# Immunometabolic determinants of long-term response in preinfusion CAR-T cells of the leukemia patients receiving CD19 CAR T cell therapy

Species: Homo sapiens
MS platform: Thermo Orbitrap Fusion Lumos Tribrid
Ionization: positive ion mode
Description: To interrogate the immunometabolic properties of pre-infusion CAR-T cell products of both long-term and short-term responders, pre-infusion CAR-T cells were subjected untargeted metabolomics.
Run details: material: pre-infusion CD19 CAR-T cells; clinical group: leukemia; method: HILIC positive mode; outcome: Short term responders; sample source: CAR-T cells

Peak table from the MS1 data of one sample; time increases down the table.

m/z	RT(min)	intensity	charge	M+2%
87.0916	6.80	4.9e5	-	-
152.0473	6.80	2.5e5	-	-
200.0231	6.80	2.1e5	-	-
210.9931	6.80	1.7e5	-	-
288.0875	6.80	1.7e5	-	-
290.0145	6.80	1.1e5	-	-
317.0333	6.80	1.0e5	-	-
430.1617	6.80	5.1e5	1	-
187.1442	6.80	3.1e5	-	-
501.1987	6.80	2.3e5	1	-
72.0807	6.80	2.0e5	-	-
537.8789	6.80	1.7e5	-	-
244.0729	6.80	1.6e5	-	-
327.0082	6.80	1.5e5	-	-
329.0053	6.80	1.5e5	-	-
88.0757	6.80	1.5e5	-	-
328.0897	6.80	1.3e5	-	-
202.0483	6.80	1.2e5	-	-
154.0443	6.80	9.0e4	-	-
186.0744	6.81	6.4e5	1	-
242.0774	6.81	4.4e5	-	-
252.0197	6.81	4.2e5	1	-
228.0198	6.81	3.8e5	-	-
334.1066	6.81	3.7e5	-	-
232.0558	6.81	2.9e5	-	-
329.1676	6.81	2.4e5	-	-
123.0804	6.81	2.1e5	-	-
83.0682	6.81	2.1e5	-	-
244.9541	6.81	1.9e5	-	-
127.1334	6.81	1.7e5	-	-
295.0959	6.81	1.6e5	-	-
107.9668	6.81	1.6e5	-	-
264.0593	6.81	1.3e5	-	-
124.0757	6.81	1.3e5	-	-
408.1797	6.81	1.2e5	-	-
229.0038	6.81	1.2e5	-	-
251.9697	6.81	1.0e5	-	-
331.1628	6.81	9.9e4	-	-
95.0855	6.81	9.6e4	-	-
266.1728	6.81	9.0e4	-	-
125.1303	6.82	9.9e5	-	-
79.1247	6.82	5.1e5	-	-
317.2117	6.82	3.0e5	-	-
217.0448	6.82	1.6e5	-	-
337.1426	6.82	1.4e5	-	-
399.2146	6.82	1.1e5	-	-
187.0578	6.82	8.9e4	-	-
74.0600	6.82	8.6e4	-	-
214.0450	6.83	2.6e5	-	-
81.1279	6.83	1.1e5	-	-
104.0706	6.85	3.6e5	-	-
182.0813	6.85	3.4e5	-	-
183.0847	6.85	8.9e4	-	-
205.0682	6.86	3.4e5	-	-
155.0815	6.86	1.3e5	-	-
247.0939	6.86	1.2e5	-	-
215.1390	6.86	9.7e4	-	-
96.0443	6.87	3.4e5	-	-
210.0737	6.87	3.3e5	-	-
152.0706	6.87	1.9e5	-	-
136.0756	6.87	1.2e5	-	-
321.0583	6.87	1.1e5	-	-
479.2167	6.87	9.9e4	-	-
317.9609	6.87	9.4e4	-	-
156.1132	6.87	8.6e4	-	-
357.0702	6.87	2.9e5	-	-
70.0651	6.87	2.7e5	-	-
185.9599	6.87	2.6e5	-	-
379.0522	6.87	2.6e5	-	-
203.2199	6.87	2.4e5	-	-
452.0805	6.87	2.1e5	-	-
335.0884	6.87	1.5e5	-	-
251.1511	6.87	1.2e5	-	-
120.0808	6.87	1.0e5	-	-
130.1590	6.88	8.9e5	1	-
316.9826	6.88	7.7e5	-	-
83.0603	6.88	6.5e5	-	-
97.0760	6.88	4.3e5	-	-
295.0007	6.88	1.7e5	-	-
227.9446	6.88	1.4e5	-	-
127.0866	6.89	3.2e5	-	-
317.0971	6.89	2.7e5	-	-
171.9816	6.89	2.2e5	-	-
307.0312	6.89	1.5e5	-	-
399.2145	6.89	1.2e5	-	-
178.1227	6.89	8.8e4	-	-
242.0377	6.90	7.8e5	-	-
217.1047	6.90	4.5e5	-	-
314.0587	6.90	3.0e5	-	-
329.1571	6.90	1.5e5	-	-
137.0709	6.90	1.0e5	-	-
580.0010	6.91	9.9e5	-	-
366.9755	6.91	6.8e5	-	-
292.9600	6.91	5.4e5	-	-
202.9692	6.91	4.2e5	-	-
128.9534	6.91	3.7e5	-	-
226.9882	6.91	3.2e5	-	-
173.0784	6.91	1.8e5	-	-
662.0045	6.92	5.2e5	-	-
625.9860	6.93	6.1e5	-	-
